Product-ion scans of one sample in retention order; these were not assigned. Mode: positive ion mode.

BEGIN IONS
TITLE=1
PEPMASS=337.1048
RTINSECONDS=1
337.1029 31
294.9186 23
276.9725 29
258.9623 100
250.9387 46
233.9672 23
232.9272 39
214.9172 19
198.9947 15
158.9273 30
END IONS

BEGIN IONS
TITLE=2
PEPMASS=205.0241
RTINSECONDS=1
184.9703 8
174.9835 21
163.0028 25
153.0165 7
144.9911 30
135.0077 21
116.9967 36
102.9708 22
98.9867 52
84.9602 100
END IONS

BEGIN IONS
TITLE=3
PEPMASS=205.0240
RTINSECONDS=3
174.9841 18
163.0030 23
153.0189 9
144.9909 20
135.0076 22
120.9811 9
116.9961 32
102.9699 22
98.9863 46
84.9601 100
END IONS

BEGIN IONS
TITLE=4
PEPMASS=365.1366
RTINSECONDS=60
365.1362 21
279.0674 30
261.0446 11
243.0427 11
205.0966 13
189.0737 18
188.0708 100
174.0193 8
146.0597 34
144.0816 11
END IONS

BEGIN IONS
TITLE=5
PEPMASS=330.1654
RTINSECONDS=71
242.0345 7
229.0387 6
224.0223 5
206.0115 4
197.1264 8
196.0285 6
149.0597 100
105.0329 22
98.9856 5
86.0962 11
END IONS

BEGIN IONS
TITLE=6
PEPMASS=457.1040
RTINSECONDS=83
415.0824 29
327.1040 15
272.0438 30
254.0339 100
236.0229 57
228.0540 39
218.0132 16
210.0435 60
192.0332 40
174.0222 13
END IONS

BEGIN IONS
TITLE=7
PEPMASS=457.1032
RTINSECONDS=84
415.0829 24
345.1113 17
272.0445 31
254.0332 100
236.0226 48
228.0537 44
218.0125 13
210.0437 51
192.0323 36
174.0213 16
END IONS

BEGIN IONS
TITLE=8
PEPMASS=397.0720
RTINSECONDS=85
296.0545 27
272.0432 23
254.0332 100
236.0221 46
228.0536 62
218.0128 16
210.0436 84
192.0334 67
174.0233 23
105.0322 12
END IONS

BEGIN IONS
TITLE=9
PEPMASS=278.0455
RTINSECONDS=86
254.0337 31
236.0222 16
234.9513 34
228.0545 65
211.0469 13
210.0442 100
192.0327 73
180.0339 14
174.0220 39
162.0210 14
END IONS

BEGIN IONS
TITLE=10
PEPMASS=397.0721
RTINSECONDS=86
296.0554 31
272.0437 24
254.0331 100
236.0229 49
228.0537 84
218.0112 18
210.0431 88
192.0334 60
174.0227 24
105.0337 13
END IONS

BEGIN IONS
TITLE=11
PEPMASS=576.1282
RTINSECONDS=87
415.0807 84
397.0718 42
345.1130 24
327.1004 26
272.0431 32
254.0334 100
236.0224 39
228.0531 23
218.0124 19
210.0434 23
END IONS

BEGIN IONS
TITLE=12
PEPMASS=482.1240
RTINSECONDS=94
321.0769 7
312.0714 10
303.0653 15
278.0855 14
277.0851 100
276.0173 12
260.0746 10
259.0754 52
236.0579 11
206.0491 11
END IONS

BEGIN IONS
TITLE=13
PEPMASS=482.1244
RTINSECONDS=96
312.0715 16
303.0652 8
295.0965 8
278.0878 14
277.0863 100
260.0614 9
259.0762 48
236.0585 9
206.0500 9
97.9909 6
END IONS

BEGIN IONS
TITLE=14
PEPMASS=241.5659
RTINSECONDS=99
236.0600 12
218.0496 9
142.0174 8
130.0510 13
116.0017 7
106.0377 7
105.0342 100
97.9916 13
95.0486 8
91.0555 9
END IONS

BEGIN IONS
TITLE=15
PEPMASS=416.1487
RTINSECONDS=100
278.0878 13
277.0859 94
259.0758 62
236.0576 17
210.0434 13
192.0300 12
147.0777 12
136.0633 19
130.0499 100
91.0551 19
END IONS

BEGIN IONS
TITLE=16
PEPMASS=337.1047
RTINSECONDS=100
337.1054 44
272.0456 29
268.0755 45
258.9626 35
254.0336 90
236.0230 46
228.0549 77
210.0435 100
192.0332 75
174.0236 31
END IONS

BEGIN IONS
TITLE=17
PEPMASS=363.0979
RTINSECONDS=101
277.0868 100
260.0593 19
259.0757 78
236.0594 34
218.0492 21
210.0441 16
206.0494 24
134.0135 16
116.0023 19
97.9911 22
END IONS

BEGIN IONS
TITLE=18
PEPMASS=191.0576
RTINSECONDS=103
185.0242 11
178.0401 10
162.0544 9
160.0281 45
158.0118 18
142.0177 54
140.0026 19
124.0064 35
97.9896 12
91.0545 100
END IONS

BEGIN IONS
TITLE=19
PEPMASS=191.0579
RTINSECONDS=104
178.0386 5
176.0232 5
160.0277 34
158.0120 11
142.0174 30
140.0000 14
124.0075 25
97.9937 5
92.0573 5
91.0544 100
END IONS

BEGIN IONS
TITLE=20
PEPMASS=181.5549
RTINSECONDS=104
163.0394 11
160.0280 46
142.0173 45
140.0025 13
124.0066 21
116.0023 7
105.0342 46
95.0492 10
92.0576 8
91.0551 100
END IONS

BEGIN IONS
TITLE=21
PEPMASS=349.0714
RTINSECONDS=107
287.1003 44
277.0851 100
260.0616 33
259.0753 91
236.0587 93
224.0578 30
218.0491 52
206.0481 41
116.0029 27
97.9921 59
END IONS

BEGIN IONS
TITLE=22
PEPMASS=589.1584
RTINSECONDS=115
589.1580 100
586.1537 20
545.1638 16
343.0578 73
325.0482 61
309.0821 59
299.0694 22
287.1024 20
277.0858 20
259.0778 17
END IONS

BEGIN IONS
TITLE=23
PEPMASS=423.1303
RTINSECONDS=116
339.0873 5
321.0753 7
295.0966 7
278.0844 17
277.0856 100
260.0730 9
259.0753 57
236.0587 7
224.0609 6
206.0490 7
END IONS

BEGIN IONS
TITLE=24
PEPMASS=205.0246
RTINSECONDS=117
163.0027 19
160.0282 22
144.9921 18
142.0178 28
135.0073 17
124.0071 28
116.9976 25
98.9860 34
91.0556 35
84.9601 100
END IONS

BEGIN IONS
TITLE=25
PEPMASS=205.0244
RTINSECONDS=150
174.9864 9
163.0030 24
156.9747 12
153.0185 14
144.9921 31
135.0074 18
116.9964 28
102.9696 14
98.9868 46
84.9603 100
END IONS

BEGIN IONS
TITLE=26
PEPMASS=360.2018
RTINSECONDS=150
360.2019 51
283.1194 12
265.1048 17
239.0904 19
163.0746 23
157.0856 13
144.1027 8
140.0761 10
139.0752 100
97.0658 19
END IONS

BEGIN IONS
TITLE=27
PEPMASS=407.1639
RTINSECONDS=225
274.1405 14
235.0376 14
234.0277 15
233.0270 100
203.0710 8
189.0536 11
187.0396 7
177.0378 7
135.1184 12
112.0747 9
END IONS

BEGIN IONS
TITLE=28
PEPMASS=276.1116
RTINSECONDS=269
252.9612 24
250.9350 10
234.9494 100
216.9409 14
198.9308 13
176.9360 15
158.9278 20
116.9875 11
98.9746 12
84.9590 9
END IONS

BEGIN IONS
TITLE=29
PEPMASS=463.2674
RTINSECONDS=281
405.2628 3
369.2428 3
291.1216 8
252.1293 6
251.1276 37
250.9384 2
232.9292 2
210.1203 14
209.1167 100
121.1035 2
END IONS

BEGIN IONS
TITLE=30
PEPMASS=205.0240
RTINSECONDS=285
181.0133 6
163.0025 17
153.0177 9
144.9916 38
135.0078 31
120.9808 7
116.9979 30
102.9698 19
98.9870 70
84.9605 100
END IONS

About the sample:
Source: Homo sapiens
MS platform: impact
Run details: material: Urine; clinical group: type 1 diabetes; method: C18 RP-UHPLC, positive mode, Bruker Maxis Impact
Dataset: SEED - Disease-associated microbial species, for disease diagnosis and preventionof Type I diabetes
